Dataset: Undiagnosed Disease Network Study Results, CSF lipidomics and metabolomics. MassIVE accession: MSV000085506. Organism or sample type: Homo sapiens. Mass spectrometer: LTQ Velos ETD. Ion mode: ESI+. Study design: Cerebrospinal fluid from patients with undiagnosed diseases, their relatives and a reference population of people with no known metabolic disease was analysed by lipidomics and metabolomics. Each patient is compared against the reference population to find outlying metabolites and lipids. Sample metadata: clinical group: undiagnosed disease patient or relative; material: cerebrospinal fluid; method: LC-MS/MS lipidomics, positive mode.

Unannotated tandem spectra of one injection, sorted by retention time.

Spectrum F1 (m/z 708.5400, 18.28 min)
124.9996 <0.03>, 184.0732 <1.00>, 185.0769 <0.26>, 186.0777 <0.12>

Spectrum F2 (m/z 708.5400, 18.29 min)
184.0173 <1.00>, 185.0454 <0.27>, 186.0095 <0.10>, 649.4855 <0.04>

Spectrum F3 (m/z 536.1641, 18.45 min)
147.0656 <0.16>, 149.0448 <0.47>, 221.0842 <0.14>, 223.0637 <0.10>, 281.0510 <1.00>, 299.0615 <0.60>, 326.9656 <0.13>, 341.0175 <0.17>, 344.9763 <0.15>, 415.0366 <0.47>

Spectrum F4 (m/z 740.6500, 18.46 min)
184.0237 <1.00>, 185.0327 <0.22>, 186.1397 <0.07>, 721.6509 <0.05>, 722.6271 <0.11>

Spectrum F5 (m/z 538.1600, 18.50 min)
147.0655 <0.32>, 149.0446 <0.80>, 281.0509 <0.89>, 282.0516 <0.42>, 283.0481 <1.00>, 299.0613 <0.56>, 300.0618 <0.25>, 301.0588 <0.74>, 346.9739 <0.25>, 417.0344 <0.80>

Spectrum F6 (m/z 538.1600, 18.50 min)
281.0651 <0.08>, 282.0748 <0.04>, 283.0502 <0.11>, 301.0755 <0.02>, 504.2692 <0.03>, 505.1056 <0.39>, 519.6229 <0.02>, 521.0684 <1.00>

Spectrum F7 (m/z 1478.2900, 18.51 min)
720.6401 <0.02>, 721.6281 <0.03>, 738.6467 <0.57>, 739.6506 <1.00>, 740.6362 <0.52>, 753.7518 <0.05>, 754.6729 <0.02>, 921.6525 <0.26>, 922.7156 <0.63>, 923.7098 <0.47>

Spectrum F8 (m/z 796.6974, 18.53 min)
482.4286 <0.25>, 558.3159 <0.17>, 613.5294 <0.28>, 614.5947 <0.13>, 736.4511 <0.09>, 737.6144 <0.39>, 738.6536 <1.00>, 766.5776 <0.21>, 778.8338 <0.12>, 779.5672 <0.16>

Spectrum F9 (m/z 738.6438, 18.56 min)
184.0282 <1.00>, 185.0424 <0.17>, 721.6168 <0.16>

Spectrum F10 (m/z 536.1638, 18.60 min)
147.0655 <0.15>, 149.0447 <0.45>, 221.0841 <0.12>, 223.0637 <0.10>, 281.0509 <1.00>, 299.0614 <0.61>, 326.9655 <0.12>, 341.0172 <0.15>, 344.9762 <0.15>, 415.0365 <0.46>

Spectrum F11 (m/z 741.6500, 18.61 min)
124.9994 <0.03>, 184.0729 <1.00>, 185.0766 <0.35>, 186.0773 <0.28>, 187.0814 <0.03>

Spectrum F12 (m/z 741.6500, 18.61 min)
183.9849 <1.00>, 184.9950 <0.39>, 185.9722 <0.31>, 186.9284 <0.05>, 723.6149 <0.24>

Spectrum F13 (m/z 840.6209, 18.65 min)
655.5274 <1.00>, 688.5688 <0.03>, 718.4645 <0.06>, 755.4803 <0.31>, 780.7471 <0.13>, 781.4847 <0.36>, 782.5382 <0.86>, 808.5809 <0.07>, 810.6925 <0.04>, 822.5876 <0.11>

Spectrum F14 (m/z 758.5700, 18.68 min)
184.0219 <0.96>, 537.6317 <0.04>, 555.5688 <0.16>, 556.6043 <0.08>, 698.5648 <0.07>, 699.5273 <0.07>, 728.2844 <1.00>, 729.1880 <0.31>

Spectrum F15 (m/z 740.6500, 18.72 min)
183.9633 <1.00>, 184.9878 <0.29>, 185.9488 <0.10>, 722.5157 <0.22>

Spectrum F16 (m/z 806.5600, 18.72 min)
146.9817 <0.83>, 313.2735 <0.08>, 314.2770 <0.08>, 600.5064 <0.16>, 601.5098 <0.13>, 621.4857 <0.19>, 622.4883 <1.00>, 623.4911 <0.81>, 746.4813 <0.13>, 747.4852 <0.13>

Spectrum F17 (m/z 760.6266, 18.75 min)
146.9817 <0.10>, 184.0732 <0.16>, 185.0768 <0.03>, 537.5709 <0.03>, 555.5807 <0.02>, 577.5621 <1.00>, 701.5552 <0.49>, 760.6298 <0.04>

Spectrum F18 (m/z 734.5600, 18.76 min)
184.0204 <1.00>, 185.0249 <0.30>, 186.0259 <0.10>

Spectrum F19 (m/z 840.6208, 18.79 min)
146.9817 <0.85>, 478.3304 <0.09>, 550.4872 <0.26>, 571.4724 <0.18>, 572.4722 <1.00>, 655.5673 <0.09>, 696.4648 <0.82>, 718.5266 <0.14>, 755.5378 <0.69>, 781.5208 <0.22>

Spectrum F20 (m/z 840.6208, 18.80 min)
655.5490 <0.30>, 755.5094 <1.00>, 780.5132 <0.07>, 781.4719 <0.11>, 782.5338 <0.18>, 805.6557 <0.02>, 808.4587 <0.03>, 822.6506 <0.05>

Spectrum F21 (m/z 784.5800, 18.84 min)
184.0025 <1.00>, 184.9883 <0.24>, 185.9684 <0.08>, 724.4464 <0.02>, 784.5703 <0.07>

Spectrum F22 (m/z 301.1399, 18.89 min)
159.0711 <0.04>, 223.0187 <0.02>, 240.2247 <1.00>, 241.1100 <0.11>, 242.2264 <0.03>, 243.2555 <0.03>, 283.1897 <0.18>, 284.1849 <0.07>

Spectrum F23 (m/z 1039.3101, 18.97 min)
711.0601 <0.40>, 739.4386 <0.33>, 755.4724 <0.33>, 778.4611 <0.56>, 780.3493 <0.39>, 833.3083 <0.27>, 954.2626 <0.29>, 996.9606 <0.50>, 1001.1044 <1.00>, 1019.1253 <0.44>

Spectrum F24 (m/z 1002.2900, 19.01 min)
356.1434 <0.21>, 429.0571 <0.23>, 430.0733 <0.16>, 431.0059 <0.24>, 432.1663 <0.17>, 507.1138 <0.29>, 917.3934 <1.00>, 967.2017 <0.79>, 983.9056 <0.23>, 984.9747 <0.19>

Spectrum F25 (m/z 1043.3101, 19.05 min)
780.5276 <0.27>, 781.5673 <1.00>, 906.8849 <0.22>, 938.6124 <0.14>, 940.4958 <0.16>, 958.3770 <0.25>, 982.9730 <0.14>, 991.8856 <0.24>, 1000.7280 <0.14>, 1024.9659 <0.27>

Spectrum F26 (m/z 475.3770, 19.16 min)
85.0536 <0.05>, 99.0365 <0.05>, 113.0267 <0.04>, 148.9317 <1.00>, 155.0342 <0.27>, 301.9530 <0.02>, 303.0391 <0.61>, 321.1125 <0.59>, 419.0789 <0.09>, 457.3433 <0.03>

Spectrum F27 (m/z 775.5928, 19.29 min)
146.9818 <1.00>, 272.2966 <0.03>, 474.2972 <0.05>, 570.5479 <0.53>, 571.5495 <0.04>, 592.5292 <0.85>, 593.5339 <0.06>, 716.5219 <0.32>, 717.5276 <0.03>, 775.5956 <0.14>

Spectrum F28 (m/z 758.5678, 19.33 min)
184.0313 <1.00>, 185.0655 <0.15>, 186.0344 <0.19>, 187.0276 <0.06>, 699.5215 <0.04>

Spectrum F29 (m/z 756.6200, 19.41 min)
124.9998 <0.03>, 184.0731 <1.00>, 185.0766 <0.34>, 186.0775 <0.26>, 187.0811 <0.03>

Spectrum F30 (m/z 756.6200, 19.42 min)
183.9883 <1.00>, 184.9774 <0.37>, 185.9841 <0.25>, 187.0508 <0.04>

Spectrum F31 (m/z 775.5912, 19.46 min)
146.9816 <1.00>, 225.2209 <0.02>, 272.2966 <0.03>, 474.2978 <0.07>, 570.5469 <0.46>, 591.5221 <0.03>, 592.5281 <0.69>, 716.5211 <0.21>, 775.5927 <0.07>

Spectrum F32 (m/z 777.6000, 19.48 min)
146.9817 <1.00>, 147.9851 <0.09>, 571.5504 <0.24>, 572.5538 <0.31>, 592.5287 <0.14>, 593.5321 <0.54>, 594.5358 <0.73>, 717.5252 <0.33>, 718.5278 <0.57>, 777.6011 <0.36>

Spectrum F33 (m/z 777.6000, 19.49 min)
592.5291 <0.04>, 593.5099 <0.18>, 594.4782 <0.12>, 716.7007 <0.14>, 717.5349 <1.00>, 718.4464 <0.74>

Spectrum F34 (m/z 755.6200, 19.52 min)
184.0107 <1.00>, 185.0438 <0.28>, 186.0202 <0.11>

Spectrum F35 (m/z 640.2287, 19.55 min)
206.9707 <0.03>, 236.9843 <1.00>, 311.0084 <0.15>, 354.9548 <0.03>, 370.9666 <0.15>, 384.9838 <0.06>, 445.0942 <0.02>, 459.0886 <0.04>, 519.1341 <0.03>

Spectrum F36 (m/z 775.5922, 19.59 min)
146.9817 <1.00>, 225.2212 <0.02>, 272.2964 <0.02>, 474.2968 <0.06>, 570.5472 <0.52>, 591.5229 <0.03>, 592.5286 <0.85>, 716.5213 <0.31>, 775.5955 <0.13>

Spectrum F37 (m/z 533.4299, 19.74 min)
343.3009 <0.10>, 403.2355 <0.13>, 445.3900 <0.13>, 473.3729 <0.45>, 474.2640 <0.54>, 475.4043 <0.31>, 497.5233 <0.13>, 515.4426 <1.00>, 516.3924 <0.18>, 524.6264 <0.17>

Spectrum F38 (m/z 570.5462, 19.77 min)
134.9930 <0.10>, 137.0274 <0.05>, 148.9825 <0.06>, 151.0084 <0.05>, 225.1324 <0.47>, 254.2156 <0.20>, 272.2255 <1.00>, 328.3467 <0.15>, 496.5419 <0.14>, 553.3435 <0.04>

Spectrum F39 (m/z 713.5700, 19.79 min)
95.0851 <0.03>, 109.1006 <0.02>, 225.2198 <0.03>, 272.2968 <0.03>, 273.2997 <0.04>, 274.3026 <0.02>, 315.3370 <0.02>, 570.5457 <0.11>, 571.5507 <0.14>, 572.5535 <1.00>

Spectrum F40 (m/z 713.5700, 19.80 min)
570.5738 <0.12>, 571.6310 <0.23>, 572.4960 <1.00>

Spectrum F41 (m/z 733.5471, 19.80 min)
120.9660 <0.51>, 145.9977 <0.04>, 164.0082 <1.00>, 401.2061 <0.04>, 448.2811 <0.09>, 570.5471 <0.99>, 592.5286 <1.00>, 610.5396 <0.04>, 690.5056 <0.27>, 733.5494 <0.07>

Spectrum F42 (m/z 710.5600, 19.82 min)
569.4381 <1.00>, 570.4761 <0.14>

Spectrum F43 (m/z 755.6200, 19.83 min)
124.9997 <0.03>, 167.9798 <0.02>, 184.0733 <1.00>, 185.0769 <0.26>, 186.0777 <0.09>, 448.2820 <0.02>, 513.3053 <0.03>

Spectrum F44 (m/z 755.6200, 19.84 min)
184.0577 <1.00>, 185.0254 <0.27>, 186.0066 <0.09>, 448.3782 <0.03>, 466.1993 <0.02>, 513.2924 <0.10>, 712.4763 <0.03>

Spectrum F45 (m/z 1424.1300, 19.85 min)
178.8432 <0.03>, 192.8013 <0.03>, 258.1441 <0.03>, 570.5481 <0.65>, 571.5500 <1.00>, 572.5526 <0.49>, 854.7235 <0.04>, 939.0078 <0.03>, 1059.9962 <0.04>, 1241.3754 <0.03>

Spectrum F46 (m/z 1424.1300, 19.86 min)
570.4784 <0.78>, 571.4668 <1.00>, 572.4543 <0.43>, 710.5013 <0.03>, 711.4877 <0.41>, 712.4724 <0.63>, 713.4601 <0.33>

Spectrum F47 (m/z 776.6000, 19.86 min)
146.9816 <1.00>, 147.9851 <0.04>, 474.2955 <0.03>, 570.5470 <0.21>, 571.5498 <0.36>, 592.5284 <0.56>, 593.5318 <0.96>, 716.5210 <0.36>, 717.5250 <0.76>, 776.5986 <0.58>

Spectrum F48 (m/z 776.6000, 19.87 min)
391.2667 <0.03>, 592.5521 <0.13>, 593.5386 <0.19>, 716.5860 <0.82>, 717.5045 <1.00>

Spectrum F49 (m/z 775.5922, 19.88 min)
146.9817 <1.00>, 184.0731 <0.03>, 225.2211 <0.02>, 385.2733 <0.06>, 386.2768 <0.08>, 474.2970 <0.06>, 570.5471 <0.54>, 592.5286 <0.87>, 716.5213 <0.31>, 775.5953 <0.13>

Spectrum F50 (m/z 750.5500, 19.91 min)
354.2789 <0.10>, 361.2736 <0.12>, 387.2891 <0.05>, 390.2769 <0.04>, 397.2707 <0.03>, 417.1714 <0.04>, 418.1748 <0.04>, 435.1821 <0.03>, 609.5235 <1.00>, 707.4747 <0.13>

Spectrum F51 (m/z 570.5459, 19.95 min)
134.9947 <0.11>, 137.0449 <0.07>, 149.0437 <0.09>, 225.1563 <0.43>, 254.3092 <0.19>, 272.2178 <1.00>, 273.2941 <0.09>, 328.2226 <0.22>, 496.3985 <0.14>, 553.3212 <0.13>

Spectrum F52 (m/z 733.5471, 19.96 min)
120.9660 <0.50>, 145.9977 <0.05>, 164.0082 <0.98>, 184.0733 <0.04>, 448.2814 <0.08>, 570.5470 <0.96>, 592.5284 <1.00>, 610.5397 <0.04>, 690.5051 <0.27>, 733.5500 <0.07>

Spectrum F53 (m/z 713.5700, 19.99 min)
95.0854 <0.03>, 225.2203 <0.03>, 226.2239 <0.03>, 272.2963 <0.03>, 273.2996 <0.03>, 570.5467 <0.11>, 571.5504 <0.15>, 572.5533 <1.00>

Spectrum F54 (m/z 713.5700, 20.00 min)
570.4652 <0.11>, 571.5054 <0.14>, 572.4702 <1.00>

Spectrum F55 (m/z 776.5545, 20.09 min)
592.4892 <0.06>, 593.4550 <0.05>, 635.4643 <1.00>, 716.4706 <0.42>, 717.4409 <0.30>

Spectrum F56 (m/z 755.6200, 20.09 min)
124.9996 <0.03>, 167.9794 <0.02>, 184.0731 <1.00>, 185.0767 <0.26>, 186.0776 <0.10>, 448.2818 <0.03>, 513.3058 <0.03>

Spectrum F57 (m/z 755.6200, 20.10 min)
183.9581 <1.00>, 184.9439 <0.24>, 185.9544 <0.08>, 513.2898 <0.04>, 614.4074 <0.08>, 657.4199 <0.05>, 695.4741 <0.02>, 696.5013 <0.02>

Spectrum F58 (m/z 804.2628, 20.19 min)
237.0214 <0.22>, 311.1450 <0.03>, 478.3080 <0.03>, 506.3831 <0.02>, 533.0912 <0.04>, 661.5797 <0.04>, 675.6624 <0.03>, 754.5386 <0.13>, 755.1501 <1.00>

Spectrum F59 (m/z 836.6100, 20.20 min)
183.9676 <1.00>, 184.9549 <0.21>, 185.9446 <0.07>, 478.2778 <0.08>, 479.2366 <0.09>, 579.1245 <0.07>, 580.2408 <0.11>, 776.4651 <0.03>

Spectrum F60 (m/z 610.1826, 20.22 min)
149.0447 <0.14>, 221.0842 <0.32>, 239.0948 <0.09>, 266.9988 <0.12>, 281.0510 <0.21>, 285.0095 <0.20>, 299.0614 <0.13>, 355.0695 <1.00>, 400.9840 <0.16>, 415.0365 <0.11>

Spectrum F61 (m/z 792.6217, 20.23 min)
104.1067 <0.36>, 124.9994 <0.06>, 184.0731 <1.00>, 237.0794 <0.22>, 478.3293 <0.10>, 479.3319 <0.04>, 651.5366 <0.07>, 774.5813 <0.07>

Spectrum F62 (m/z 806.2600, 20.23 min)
146.9814 <0.02>, 163.0602 <0.03>, 184.0726 <0.03>, 223.0650 <0.03>, 237.0792 <1.00>, 238.0797 <0.26>, 239.0755 <0.28>, 311.0981 <0.06>, 313.0956 <0.02>, 623.5013 <0.05>

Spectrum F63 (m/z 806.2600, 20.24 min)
237.0650 <0.14>, 238.0470 <0.05>, 239.1386 <0.05>, 535.2060 <0.02>, 623.4561 <0.03>, 747.5127 <0.14>, 756.0181 <0.10>, 757.0955 <1.00>

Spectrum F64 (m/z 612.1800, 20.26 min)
149.0448 <0.22>, 221.0843 <0.38>, 223.0803 <0.14>, 281.0511 <0.17>, 285.0096 <0.18>, 287.0065 <0.15>, 355.0698 <0.64>, 356.0703 <0.40>, 357.0674 <1.00>, 402.9821 <0.20>

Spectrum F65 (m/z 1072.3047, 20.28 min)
281.0050 <0.17>, 340.9805 <0.28>, 355.0139 <0.87>, 371.0583 <0.26>, 429.0028 <0.70>, 445.0736 <0.28>, 503.0568 <0.65>, 577.0161 <0.11>, 1036.4637 <0.26>, 1037.2782 <1.00>

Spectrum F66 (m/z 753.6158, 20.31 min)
124.9998 <0.03>, 146.9818 <0.06>, 184.0732 <1.00>, 570.5223 <0.47>, 571.5245 <0.04>, 694.5147 <0.21>

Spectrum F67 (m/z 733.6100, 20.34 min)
184.0105 <1.00>, 184.9739 <0.24>, 185.9760 <0.13>, 715.6053 <0.20>

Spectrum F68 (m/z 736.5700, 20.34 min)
124.9998 <0.03>, 184.0731 <1.00>, 185.0768 <0.25>, 186.0775 <0.11>

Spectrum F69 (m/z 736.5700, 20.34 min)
184.0060 <1.00>, 185.0204 <0.31>, 186.0310 <0.13>

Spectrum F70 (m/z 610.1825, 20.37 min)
149.0447 <0.21>, 221.0840 <0.42>, 239.0947 <0.13>, 266.9986 <0.19>, 281.0507 <0.27>, 285.0093 <0.37>, 299.0613 <0.17>, 355.0693 <1.00>, 400.9839 <0.23>, 415.0361 <0.10>

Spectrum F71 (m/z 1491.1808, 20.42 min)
713.5942 <0.03>, 731.5187 <0.51>, 745.5872 <0.03>, 760.5042 <0.84>, 774.5524 <0.08>, 914.6887 <0.02>, 943.5479 <1.00>

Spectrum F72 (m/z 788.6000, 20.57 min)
184.0298 <1.00>, 185.0117 <0.23>, 186.0278 <0.05>, 729.6581 <0.10>, 788.5887 <0.04>

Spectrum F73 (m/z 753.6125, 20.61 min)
183.9787 <1.00>, 570.4776 <0.02>, 612.4499 <0.11>, 694.3854 <0.32>

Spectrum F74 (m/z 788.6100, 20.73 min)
184.0256 <1.00>, 185.0138 <0.19>, 186.0321 <0.07>, 404.3248 <0.02>, 729.6456 <0.04>

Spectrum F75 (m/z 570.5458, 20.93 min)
134.9802 <0.10>, 137.1020 <0.07>, 225.0845 <0.46>, 254.1859 <0.22>, 272.2148 <1.00>, 328.2256 <0.20>, 371.1070 <0.10>, 496.3859 <0.13>, 552.4282 <0.09>, 553.2875 <0.23>

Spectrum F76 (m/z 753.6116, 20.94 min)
184.0304 <1.00>, 694.4894 <0.27>

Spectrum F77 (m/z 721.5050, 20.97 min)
125.0003 <0.03>, 184.0730 <1.00>, 185.0768 <0.13>, 264.2685 <0.06>, 265.2721 <0.05>, 538.5760 <0.04>

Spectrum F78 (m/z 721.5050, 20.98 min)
184.0081 <1.00>, 264.2079 <0.14>, 537.5562 <0.20>, 538.5328 <0.28>, 580.5156 <0.10>, 591.4134 <0.08>, 661.4719 <0.87>, 662.5349 <0.65>, 703.6359 <0.11>, 704.5793 <0.13>

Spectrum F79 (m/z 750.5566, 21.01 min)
184.0265 <0.08>, 364.3501 <0.38>, 387.2262 <0.15>, 496.3716 <0.17>, 609.5765 <0.11>, 625.7212 <0.40>, 626.5538 <0.43>, 663.4763 <1.00>, 715.3196 <0.07>, 718.5176 <0.16>

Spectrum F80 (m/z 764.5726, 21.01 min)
184.0584 <0.29>, 343.1942 <0.34>, 344.2314 <0.29>, 459.1085 <0.40>, 479.1860 <0.90>, 480.1752 <0.33>, 497.0767 <0.19>, 623.5235 <1.00>, 745.9409 <0.44>, 746.6918 <0.17>

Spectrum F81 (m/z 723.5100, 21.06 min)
582.6369 <0.06>, 599.5859 <0.39>, 608.3942 <0.07>, 609.2631 <0.05>, 617.0146 <0.04>, 625.6895 <0.03>, 663.5103 <0.39>, 664.5316 <1.00>, 705.5360 <0.17>, 706.5358 <0.13>

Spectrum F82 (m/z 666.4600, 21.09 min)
440.2049 <0.09>, 441.2088 <0.17>, 442.2119 <0.13>, 496.2694 <0.33>, 497.2717 <1.00>, 498.2746 <0.96>, 553.3349 <0.40>, 554.3379 <0.67>, 609.3980 <0.05>, 610.4005 <0.15>

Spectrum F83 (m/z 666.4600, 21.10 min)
553.3211 <0.09>, 554.3143 <0.13>, 608.5676 <0.03>, 609.4197 <0.30>, 610.3635 <1.00>

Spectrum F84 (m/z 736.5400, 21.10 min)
184.0732 <1.00>, 185.0767 <0.28>, 186.0778 <0.12>, 221.9785 <0.03>, 250.2522 <0.03>, 262.2527 <0.28>, 280.2635 <0.04>, 400.8620 <0.02>, 551.3286 <0.07>, 607.3976 <0.05>

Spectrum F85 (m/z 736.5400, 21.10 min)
184.0527 <0.41>, 185.0918 <0.14>, 262.3261 <0.37>, 556.5300 <0.50>, 558.6014 <0.11>, 574.4309 <0.17>, 663.4180 <1.00>, 701.4908 <0.44>, 718.5768 <0.22>, 719.5591 <0.31>

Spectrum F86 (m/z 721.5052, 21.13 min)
184.0310 <0.82>, 241.0749 <0.73>, 283.3147 <0.36>, 502.8239 <0.40>, 596.6019 <0.42>, 597.5049 <0.38>, 661.5327 <0.88>, 663.3461 <0.35>, 665.4487 <0.39>, 703.4014 <1.00>

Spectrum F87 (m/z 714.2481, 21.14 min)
206.9602 <0.06>, 222.9559 <0.03>, 236.9862 <1.00>, 311.0137 <0.16>, 354.9520 <0.07>, 370.9884 <0.12>, 385.0080 <0.07>, 444.9886 <0.06>, 459.0208 <0.05>, 533.0222 <0.03>

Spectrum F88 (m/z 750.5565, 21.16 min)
93.0316 <0.04>, 163.9543 <0.05>, 184.0731 <1.00>, 185.0767 <0.22>, 275.0950 <0.05>, 304.1146 <0.04>, 330.6676 <0.05>, 480.8695 <0.05>, 551.3127 <0.10>, 603.1536 <0.05>

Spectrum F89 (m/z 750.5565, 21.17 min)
184.0451 <1.00>, 185.1169 <0.17>, 364.4488 <0.13>, 607.3758 <0.16>, 609.6439 <0.12>, 626.5983 <0.16>, 663.3245 <0.79>, 676.6912 <0.11>, 691.5522 <0.24>, 732.5529 <0.15>

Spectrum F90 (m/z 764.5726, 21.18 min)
186.0110 <0.20>, 378.1432 <0.43>, 387.2763 <0.28>, 404.3326 <0.77>, 623.3450 <0.17>, 704.6368 <0.21>, 740.3840 <0.15>, 745.6832 <0.29>, 746.5603 <1.00>, 747.5823 <0.65>

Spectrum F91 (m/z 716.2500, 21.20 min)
221.0840 <0.03>, 237.0792 <1.00>, 238.0798 <0.27>, 239.0757 <0.31>, 311.0977 <0.03>, 313.0956 <0.03>

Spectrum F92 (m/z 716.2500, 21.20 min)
206.9792 <0.07>, 237.0074 <1.00>, 238.0132 <0.38>, 239.0034 <0.49>, 311.1246 <0.14>, 313.1503 <0.11>, 355.1125 <0.07>, 371.0082 <0.12>, 372.0430 <0.07>, 373.0110 <0.12>

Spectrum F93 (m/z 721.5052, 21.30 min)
184.0214 <1.00>, 185.0709 <0.10>, 487.3276 <0.04>, 636.2880 <0.06>, 661.5732 <0.15>, 662.4119 <0.04>, 663.4372 <0.07>, 665.4627 <0.04>, 703.6271 <0.09>, 704.6078 <0.06>

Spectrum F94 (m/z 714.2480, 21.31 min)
207.0222 <0.06>, 236.9854 <1.00>, 311.0468 <0.15>, 355.0964 <0.07>, 371.1069 <0.12>, 385.0369 <0.08>, 445.1361 <0.07>, 459.1071 <0.06>, 533.1827 <0.05>, 696.6046 <0.05>

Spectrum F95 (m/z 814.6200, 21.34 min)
184.0331 <1.00>, 185.0281 <0.18>, 186.0083 <0.03>, 367.2739 <0.02>, 771.4793 <0.07>, 796.5805 <0.03>

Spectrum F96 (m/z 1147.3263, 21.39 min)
429.1614 <0.95>, 429.9765 <0.36>, 496.1570 <0.33>, 503.1597 <0.33>, 701.3419 <0.50>, 820.6754 <0.72>, 864.4790 <0.71>, 962.7830 <0.50>, 1112.5171 <1.00>, 1135.4812 <0.85>

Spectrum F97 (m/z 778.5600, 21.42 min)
385.2744 <0.20>, 386.2714 <0.36>, 387.2607 <0.22>, 389.3016 <0.08>, 390.2776 <0.21>, 392.3035 <0.78>, 393.2736 <1.00>, 394.2496 <0.50>, 759.5853 <0.08>, 760.5540 <0.29>

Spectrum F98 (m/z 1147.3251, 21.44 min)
341.0993 <0.31>, 429.1122 <0.40>, 668.5991 <0.35>, 820.7279 <0.85>, 821.6099 <1.00>, 863.6611 <0.50>, 1004.4492 <0.37>, 1072.7990 <0.36>, 1111.2123 <0.39>, 1112.2539 <0.76>

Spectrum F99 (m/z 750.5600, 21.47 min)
184.0730 <1.00>, 185.0766 <0.42>, 186.0777 <0.40>, 187.0799 <0.06>, 191.1005 <0.03>, 215.0508 <0.03>, 255.1872 <0.03>, 455.4171 <0.03>, 492.3084 <0.03>, 521.1379 <0.03>

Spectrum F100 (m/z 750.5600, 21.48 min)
183.9814 <1.00>, 185.0890 <0.57>, 186.0081 <0.54>, 412.2784 <0.17>, 609.7039 <0.16>, 626.5327 <0.16>, 663.4950 <0.59>, 707.5454 <0.20>, 731.7744 <0.22>, 732.5359 <0.28>

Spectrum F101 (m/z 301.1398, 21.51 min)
133.0148 <0.40>, 159.1726 <0.43>, 227.2222 <0.20>, 241.1394 <0.31>, 245.1328 <1.00>, 249.1998 <0.23>, 259.2386 <0.44>, 265.0440 <0.25>, 273.0680 <0.27>, 283.1156 <0.80>

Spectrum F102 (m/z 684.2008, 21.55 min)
149.0446 <0.27>, 221.0840 <0.45>, 225.0425 <0.26>, 281.0506 <0.18>, 285.0092 <0.15>, 341.0171 <1.00>, 355.0693 <0.64>, 359.0280 <0.65>, 400.9837 <0.16>, 429.0878 <0.36>

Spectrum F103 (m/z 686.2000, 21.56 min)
149.0447 <0.56>, 221.0838 <0.63>, 341.0170 <0.91>, 342.0178 <0.45>, 343.0148 <1.00>, 355.0692 <0.47>, 357.0671 <0.50>, 359.0278 <0.57>, 360.0286 <0.38>, 361.0257 <0.66>

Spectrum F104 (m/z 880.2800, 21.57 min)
163.0603 <0.04>, 207.0681 <0.03>, 223.0627 <0.04>, 237.0790 <1.00>, 238.0794 <0.26>, 239.0755 <0.22>, 311.0976 <0.05>, 313.0935 <0.02>

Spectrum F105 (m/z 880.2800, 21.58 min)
236.9654 <0.13>, 238.0702 <0.04>, 239.0682 <0.04>, 310.9840 <0.02>, 609.0537 <0.04>, 829.0836 <0.02>, 830.5003 <0.21>, 831.1292 <1.00>

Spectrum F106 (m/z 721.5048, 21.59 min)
184.0280 <1.00>, 184.9673 <0.14>, 367.1009 <0.05>, 591.3720 <0.04>, 660.7896 <0.05>, 661.5785 <0.16>, 694.6939 <0.05>, 702.8152 <0.04>, 703.6533 <0.17>, 704.7512 <0.08>

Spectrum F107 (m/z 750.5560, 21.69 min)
184.0039 <0.24>, 412.2343 <0.19>, 609.5027 <0.25>, 652.4587 <0.51>, 663.4186 <0.59>, 690.6388 <0.27>, 707.5383 <1.00>, 731.9713 <0.34>, 732.7333 <0.50>, 733.5798 <0.26>

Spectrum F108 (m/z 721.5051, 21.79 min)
184.0719 <0.84>, 531.3069 <0.16>, 647.2975 <0.25>, 661.2962 <0.97>, 663.4498 <0.26>, 665.3596 <0.17>, 685.3704 <0.22>, 694.7260 <0.16>, 703.4520 <1.00>, 704.4846 <0.49>

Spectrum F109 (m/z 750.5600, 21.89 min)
412.2865 <0.11>, 441.1846 <0.02>, 459.2419 <0.04>, 570.5198 <0.04>, 587.5990 <0.03>, 609.4893 <0.09>, 627.5842 <0.04>, 663.5906 <0.03>, 707.4503 <1.00>, 732.5786 <0.03>

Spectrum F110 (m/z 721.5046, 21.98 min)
183.9971 <0.62>, 591.2698 <0.24>, 598.5259 <0.59>, 661.3302 <1.00>, 665.2373 <0.25>, 685.2170 <0.24>, 694.6624 <0.21>, 702.6254 <0.19>, 703.4691 <0.64>, 704.5070 <0.40>

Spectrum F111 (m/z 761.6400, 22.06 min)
184.0405 <1.00>, 184.9773 <0.28>, 185.9996 <0.11>, 702.4533 <0.02>, 710.5551 <0.03>, 743.5718 <0.22>

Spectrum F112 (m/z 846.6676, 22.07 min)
504.4061 <0.30>, 661.6880 <0.22>, 705.6215 <0.71>, 786.6160 <0.28>, 787.5092 <0.40>, 788.6559 <1.00>, 810.6392 <0.36>, 814.4122 <0.56>, 826.6020 <0.20>, 828.6088 <0.45>

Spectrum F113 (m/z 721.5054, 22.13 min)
184.1197 <0.17>, 465.2955 <0.12>, 579.5914 <0.10>, 580.4418 <1.00>, 591.3336 <0.10>, 598.4865 <0.20>, 661.4972 <0.25>, 694.5258 <0.10>, 703.5573 <0.39>, 704.5212 <0.22>

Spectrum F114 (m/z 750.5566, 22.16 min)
609.5807 <0.22>, 624.7098 <0.27>, 625.5692 <1.00>, 626.6231 <0.42>, 663.4240 <0.56>, 690.0688 <0.30>, 707.4789 <0.91>, 731.6334 <0.22>, 732.7294 <0.53>, 733.6378 <0.34>

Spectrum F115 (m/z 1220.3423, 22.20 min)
355.0946 <0.28>, 429.0652 <0.37>, 504.0208 <0.27>, 603.2402 <0.29>, 1051.3467 <0.30>, 1136.6697 <0.95>, 1152.7625 <0.25>, 1186.1077 <1.00>, 1190.4384 <0.25>, 1202.8934 <0.40>

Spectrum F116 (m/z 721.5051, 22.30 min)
151.8087 <0.17>, 184.0736 <1.00>, 184.9793 <0.16>, 221.9978 <0.16>, 225.0773 <0.15>, 275.7091 <0.17>, 453.1299 <0.19>, 463.0905 <0.17>, 580.5331 <0.48>, 608.8606 <0.17>

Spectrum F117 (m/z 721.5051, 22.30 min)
351.1981 <0.13>, 579.5034 <0.16>, 580.4979 <1.00>, 591.3357 <0.13>, 661.3334 <0.86>, 685.6052 <0.14>, 694.6124 <0.24>, 702.6935 <0.26>, 703.6728 <0.68>, 704.5606 <0.40>

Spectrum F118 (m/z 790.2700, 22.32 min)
184.0731 <0.76>, 185.0768 <0.12>, 221.0845 <0.02>, 223.0629 <0.02>, 225.0447 <0.02>, 237.0793 <1.00>, 238.0797 <0.26>, 239.0757 <0.29>, 311.0975 <0.04>, 313.0947 <0.02>
